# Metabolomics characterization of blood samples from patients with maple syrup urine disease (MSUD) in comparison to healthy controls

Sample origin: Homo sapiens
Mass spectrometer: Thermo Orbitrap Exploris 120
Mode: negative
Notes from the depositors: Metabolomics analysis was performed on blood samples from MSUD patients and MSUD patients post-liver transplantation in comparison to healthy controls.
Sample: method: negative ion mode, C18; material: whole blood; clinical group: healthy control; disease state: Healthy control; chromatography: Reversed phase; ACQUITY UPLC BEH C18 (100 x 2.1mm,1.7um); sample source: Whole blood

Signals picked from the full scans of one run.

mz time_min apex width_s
318.9048 2.04 6.0e4 4
474.8791 2.04 5.8e4 2
450.1774 2.04 5.7e4 4
560.2997 2.05 2.1e5 7
490.2576 2.05 2.0e5 5
485.1990 2.05 7.4e4 3
286.8342 2.05 5.4e4 2
359.2419 2.05 4.6e5 3
339.2156 2.05 7.9e4 2
371.1532 2.05 4.1e5 2
413.1970 2.05 2.9e5 5
315.2541 2.05 2.8e5 4
314.2380 2.05 2.2e5 2
540.2734 2.05 1.4e5 7
476.1925 2.05 8.1e4 6
469.2808 2.05 7.9e4 6
399.2537 2.05 6.1e4 3
215.9218 2.06 3.3e5 14
358.2454 2.06 2.3e5 2
449.1739 2.06 1.9e5 5
225.1496 2.06 1.5e5 4
91.0221 2.06 1.0e5 3
514.2583 2.06 9.4e4 5
451.1708 2.06 7.1e4 5
302.9633 2.06 7.0e4 8
311.9816 2.06 5.4e4 6
293.1395 2.06 2.5e5 3
583.2565 2.06 2.0e5 2
103.0245 2.06 1.4e5 28
314.0777 2.06 1.2e5 2
113.9263 2.06 9.5e4 17
415.1600 2.06 7.9e4 2
132.9234 2.06 7.0e4 25
159.9192 2.06 6.0e4 12
163.0374 2.06 5.3e4 6
313.0786 2.07 6.0e5 2
325.2386 2.07 9.7e4 6
307.2280 2.07 7.9e4 7
451.3066 2.07 3.0e5 3
192.8563 2.07 2.9e5 12
363.2539 2.07 2.6e5 6
437.2910 2.07 1.0e5 5
561.3028 2.07 6.0e4 8
317.2123 2.08 7.6e5 4
339.2349 2.08 2.2e5 4
219.8753 2.08 2.0e5 14
858.5214 2.08 7.8e4 2
117.0204 2.08 6.5e4 1
542.2891 2.08 1.5e5 7
197.1547 2.08 1.2e5 3
315.0755 2.08 8.5e4 3
163.8403 2.08 8.3e4 12
150.0263 2.08 7.7e4 25
655.1175 2.08 7.3e4 3
387.2865 2.08 7.2e4 3
217.8782 2.09 5.7e5 15
401.3021 2.09 1.9e5 3
463.1661 2.09 1.8e5 2
449.1505 2.09 1.5e5 2
232.0467 2.09 1.4e5 22
327.1636 2.09 9.9e4 4
677.1622 2.09 9.3e4 2
608.2066 2.09 8.3e4 4
465.1627 2.09 5.3e4 2
494.2890 2.09 7.4e5 4
382.1307 2.09 1.9e5 4
596.3575 2.09 1.5e5 4
365.0731 2.09 1.4e5 2
295.1587 2.09 1.3e5 2
343.9949 2.09 9.8e4 9
641.0908 2.09 9.2e4 52
576.2014 2.09 8.8e4 2
365.1404 2.09 8.7e4 4
645.1574 2.09 6.9e4 2
455.1525 2.09 6.6e4 2
582.3413 2.09 5.5e4 3
397.0782 2.10 2.7e5 4
343.2278 2.10 1.3e5 6
350.1256 2.10 1.3e5 2
363.2349 2.10 1.1e5 5
327.2542 2.10 8.7e4 6
226.1278 2.10 7.2e4 24
419.1532 2.10 6.2e4 4
583.1865 2.10 6.2e4 3
520.3046 2.10 6.2e4 4
543.2923 2.10 5.6e4 4
516.2733 2.10 6.2e5 7
449.2546 2.10 2.5e5 2
309.1531 2.10 2.2e5 6
487.1576 2.10 9.8e4 3
307.1586 2.10 8.7e4 2
747.5658 2.10 8.7e4 10
429.3009 2.10 8.6e4 4
165.0384 2.10 8.1e4 36
451.0865 2.10 7.3e4 4
489.3227 2.10 5.3e4 2
761.5814 2.10 1.7e5 11
373.2590 2.10 5.2e4 5
233.1547 2.11 2.9e5 3
185.1547 2.11 1.2e5 3
611.0368 2.11 8.7e4 2
165.8374 2.11 8.4e4 9
285.2436 2.11 1.9e5 5
117.0205 2.11 5.7e4 4
243.1966 2.12 4.3e5 3
219.0273 2.12 3.0e5 13
857.5186 2.12 1.2e5 13
233.0431 2.12 1.0e5 16
384.2611 2.12 6.6e4 5
748.5288 2.12 6.0e4 8
245.8948 2.12 4.7e5 14
216.8804 2.12 2.5e5 12
171.8853 2.12 1.8e5 12
365.2697 2.12 1.7e5 6
223.1704 2.12 8.9e4 5
518.2892 2.12 5.7e4 5
244.8972 2.13 6.1e5 16
190.8593 2.13 4.6e5 12
250.1449 2.13 1.5e5 3
582.3777 2.13 1.1e5 4
339.1847 2.13 8.0e4 2
218.8760 2.13 7.9e4 12
144.8664 2.13 7.2e4 14
146.8634 2.13 6.3e4 10
501.1733 2.13 1.7e5 4
151.0227 2.13 1.6e5 26
668.4565 2.13 1.2e5 12
375.2745 2.13 1.0e5 17
240.9249 2.13 5.4e4 4
348.2756 2.13 5.3e4 2
411.0940 2.14 5.0e5 3
476.2784 2.14 2.1e5 8
385.2575 2.14 1.7e5 4
691.1779 2.14 1.4e5 3
465.1021 2.14 8.5e4 3
481.3536 2.14 8.4e4 6
850.5601 2.14 7.2e4 11
412.1204 2.14 7.2e4 2
478.2941 2.14 7.6e5 5
221.1547 2.14 3.5e5 3
379.1561 2.14 2.5e5 6
480.3099 2.14 2.0e5 5
118.0159 2.14 1.1e5 69
397.1497 2.14 1.1e5 5
488.1284 2.14 1.0e5 5
77.7924 2.14 8.7e4 2
553.2664 2.14 7.9e4 4
374.1643 2.14 7.5e4 4
128.0353 2.14 6.2e4 6
158.0122 2.14 6.0e4 14
435.3118 2.14 5.7e4 7
461.1593 2.14 5.5e4 4
278.1876 2.14 5.3e4 3
279.1637 2.14 3.7e5 4
314.1679 2.14 2.3e5 4
622.2220 2.14 1.8e5 4
308.2233 2.14 1.2e5 3
348.2625 2.14 9.9e4 6
365.2314 2.14 9.2e4 4
355.2663 2.14 8.8e4 5
802.4875 2.14 8.5e4 5
189.8614 2.14 7.0e4 8
395.1299 2.14 6.3e4 4
239.2016 2.14 6.3e4 1
399.2744 2.14 6.1e4 9
333.2203 2.14 6.0e4 6
100.9358 2.14 5.9e4 2
762.5081 2.15 4.7e5 17
544.3049 2.15 3.5e5 6
340.2539 2.15 2.1e5 4
397.1687 2.15 1.9e5 4
119.0329 2.15 1.8e5 30
487.1308 2.15 1.2e5 4
623.3446 2.15 8.7e4 2
198.9043 2.15 7.8e4 16
395.1532 2.15 7.8e4 9
173.0456 2.15 6.7e4 5
613.0327 2.15 6.1e4 2
74.3111 2.15 5.9e4 3
396.1463 2.15 5.2e5 4
323.2592 2.15 4.6e5 4
165.0409 2.15 4.0e5 4
421.2267 2.15 1.6e5 3
681.3979 2.15 1.4e5 3
341.2696 2.15 1.2e5 6
211.1704 2.15 1.0e5 3
645.3267 2.15 1.0e5 3
479.1547 2.15 9.7e4 4
432.2175 2.15 8.0e4 4
635.3794 2.15 6.5e4 3
623.1642 2.15 6.2e4 2
813.5483 2.15 5.3e4 2
345.2434 2.16 2.8e5 4
183.0124 2.16 1.4e5 6
679.0633 2.16 8.4e4 4
77.7925 2.16 8.3e4 2
369.1274 2.16 7.8e4 5
643.4433 2.16 7.4e4 4
409.1458 2.16 7.2e4 6
417.1933 2.16 6.9e4 4
277.1845 2.16 2.7e5 6
323.1687 2.16 2.4e5 5
235.1704 2.16 2.1e5 4
400.2561 2.16 9.7e4 4
904.5554 2.16 7.6e4 5
894.6231 2.16 6.8e4 15
493.3538 2.16 6.8e4 8
665.0475 2.16 6.5e4 2
203.0213 2.16 5.9e4 7
329.2699 2.16 5.8e4 8
600.3308 2.16 5.8e4 2
498.2628 2.17 2.3e5 2
619.2891 2.17 2.0e5 3
399.1845 2.17 1.8e5 2
401.2524 2.17 1.6e5 6
431.1929 2.17 1.2e5 10
324.2626 2.17 1.0e5 3
355.1950 2.17 9.3e4 3
394.1752 2.17 8.9e4 6
421.2800 2.17 8.0e4 8
699.4971 2.17 7.8e4 10
865.5796 2.17 6.6e4 8
284.2313 2.17 6.2e4 9
227.0741 2.17 6.0e4 10
479.3380 2.17 5.8e4 11
343.2661 2.17 7.2e5 3
387.2733 2.17 2.3e5 2
342.2694 2.17 1.7e5 3
386.2768 2.17 1.1e5 3
629.0030 2.17 7.9e4 3
160.9389 2.17 7.5e4 2
71.0138 2.17 6.0e4 14
860.5426 2.17 5.7e4 5
218.0310 2.18 3.9e5 26
217.0347 2.18 2.0e5 15
257.2123 2.18 1.9e5 5
255.1966 2.18 1.7e5 3
343.2490 2.18 1.1e5 6
297.2557 2.18 8.6e4 4
568.9818 2.18 8.2e4 2
669.4592 2.18 7.0e4 7
321.2436 2.18 3.1e5 7
357.2647 2.18 2.4e5 6
576.3317 2.18 1.3e5 5
261.0417 2.18 1.1e5 2
695.4138 2.18 9.1e4 3
432.1934 2.18 6.3e4 3
828.6119 2.18 5.5e4 4
143.9914 2.18 5.5e4 12
117.0205 2.18 5.2e4 2
353.2004 2.19 5.4e5 2
393.1718 2.19 3.6e5 6
656.0221 2.19 1.9e5 3
670.0377 2.19 1.7e5 3
544.2684 2.19 1.4e5 3
636.2376 2.19 1.2e5 2
698.5130 2.19 9.7e4 14
249.1860 2.19 8.8e4 5
429.2049 2.19 6.8e4 2
567.2823 2.19 6.5e4 2
659.3424 2.19 6.5e4 2
176.9703 2.19 6.1e4 8
554.2891 2.19 5.2e4 2
347.2591 2.19 3.9e5 6
283.2280 2.19 3.3e5 9
407.1875 2.19 3.0e5 5
782.4979 2.19 1.8e5 11
709.4288 2.19 9.4e4 3
446.2330 2.19 9.0e4 2
388.1800 2.19 7.3e4 3
725.5324 2.19 7.3e4 4
705.1942 2.19 7.1e4 2
523.3101 2.19 7.0e4 2
355.2490 2.19 6.4e4 12
637.3599 2.19 5.7e4 2
540.2945 2.19 5.5e4 8
505.3537 2.19 5.4e4 2
425.1097 2.19 3.0e5 3
515.1891 2.19 1.4e5 2
595.2892 2.19 1.3e5 3
555.4417 2.19 9.8e4 3
81.2964 2.19 8.8e4 4
501.1464 2.19 8.2e4 4
423.1615 2.19 7.4e4 4
474.2629 2.19 6.7e4 5
679.0240 2.19 6.1e4 3
441.3587 2.19 5.6e4 5
463.3429 2.20 1.5e5 8
437.3273 2.20 1.1e5 7
451.3431 2.20 9.4e4 8
502.1443 2.20 8.2e4 3
383.2802 2.20 6.2e4 3
397.2266 2.20 2.9e5 2
804.3995 2.20 1.6e5 2
337.1845 2.20 1.6e5 5
483.3694 2.20 1.1e5 8
405.2678 2.20 1.1e5 13
118.0365 2.20 9.3e4 24
507.3206 2.20 9.0e4 2
431.2088 2.20 7.7e4 4
437.2738 2.20 6.9e4 8
858.5215 2.20 6.1e4 8
450.3152 2.20 5.8e4 2
426.1359 2.20 5.6e4 3
669.2966 2.21 2.3e5 4
580.3393 2.21 1.9e5 3
311.2593 2.21 1.4e5 8
291.2002 2.21 1.4e5 6
457.2361 2.21 1.3e5 3
281.2123 2.21 1.1e5 3
205.1598 2.21 9.7e4 3
173.1183 2.21 6.7e4 6
187.1340 2.21 5.4e4 6
410.1619 2.21 4.2e5 4
323.1899 2.21 1.1e5 2
657.4592 2.21 8.7e4 4
612.3307 2.21 8.5e4 2
673.3580 2.21 5.6e4 2
660.1680 2.22 5.5e5 4
626.3465 2.22 2.1e5 2
810.5198 2.22 1.0e5 15
783.5014 2.22 9.0e4 11
570.1726 2.22 5.3e4 2
632.1729 2.22 3.7e5 4
438.2701 2.22 2.5e5 8
672.1882 2.22 2.1e5 4
253.2173 2.22 1.5e5 3
367.2854 2.22 1.3e5 5
650.1388 2.22 1.0e5 4
355.2854 2.22 9.1e4 4
371.3166 2.22 9.0e4 4
225.1860 2.23 4.6e5 4
204.0176 2.23 2.2e5 29
441.2530 2.23 1.4e5 4
696.1654 2.23 1.2e5 4
429.3333 2.23 7.9e4 2
677.1577 2.23 7.8e4 3
305.2157 2.23 6.0e4 2
429.3013 2.23 2.6e5 4
403.1949 2.23 1.8e5 4
74.9096 2.23 1.5e5 4
824.5449 2.23 1.4e5 12
275.2017 2.23 1.3e5 4
485.2792 2.23 8.7e4 4
673.4814 2.23 6.6e4 16
836.4251 2.23 6.3e4 3
82.0285 2.23 5.9e4 12
404.1048 2.23 5.7e4 2
117.0205 2.23 5.6e4 2
874.5447 2.23 5.3e4 2
430.3538 2.23 5.3e4 3
526.3147 2.23 4.0e5 2
809.5170 2.23 3.8e5 15
512.2995 2.23 1.7e5 2
633.1761 2.23 1.6e5 3
682.1495 2.23 5.8e4 3
89.0244 2.24 7.0e5 19
424.2471 2.24 2.2e5 4
644.1934 2.24 6.6e4 3
439.2730 2.24 5.7e4 7
359.2805 2.24 5.4e4 2
325.2749 2.24 6.7e5 4
367.2161 2.24 7.4e4 2
375.2370 2.24 6.4e4 2
838.5604 2.25 7.5e5 16
588.3310 2.25 6.1e5 2
599.5007 2.25 1.8e5 12
528.2734 2.25 1.5e5 3
367.2313 2.25 1.3e5 4
600.2035 2.25 1.1e5 3
251.2017 2.25 1.1e5 5
888.5609 2.25 1.0e5 6
507.3697 2.25 8.2e4 11
66.9276 2.25 8.0e4 2
324.2627 2.25 7.9e4 2
447.3120 2.25 7.6e4 7
313.2751 2.25 5.2e4 3
204.0855 2.25 5.2e4 2
808.5135 2.25 6.7e5 21
482.3488 2.25 2.5e5 2
213.1860 2.25 2.5e5 4
424.1777 2.25 1.7e5 3
468.3331 2.25 1.1e5 2
377.2525 2.25 9.6e4 3
361.1871 2.25 9.5e4 4
385.2382 2.25 7.9e4 2
439.1254 2.25 7.3e4 2
568.2661 2.25 6.8e4 3
840.4855 2.25 6.3e4 1
597.5295 2.25 6.1e4 10
299.2229 2.25 6.1e4 9
605.3214 2.25 6.1e4 2
129.0557 2.25 5.9e4 6
413.3273 2.25 5.5e4 3
475.3075 2.25 5.2e4 4
425.3273 2.25 5.2e4 1
233.0432 2.25 5.2e4 4
239.0597 2.26 5.3e5 4
552.3309 2.26 3.8e5 4
538.3153 2.26 1.4e5 4
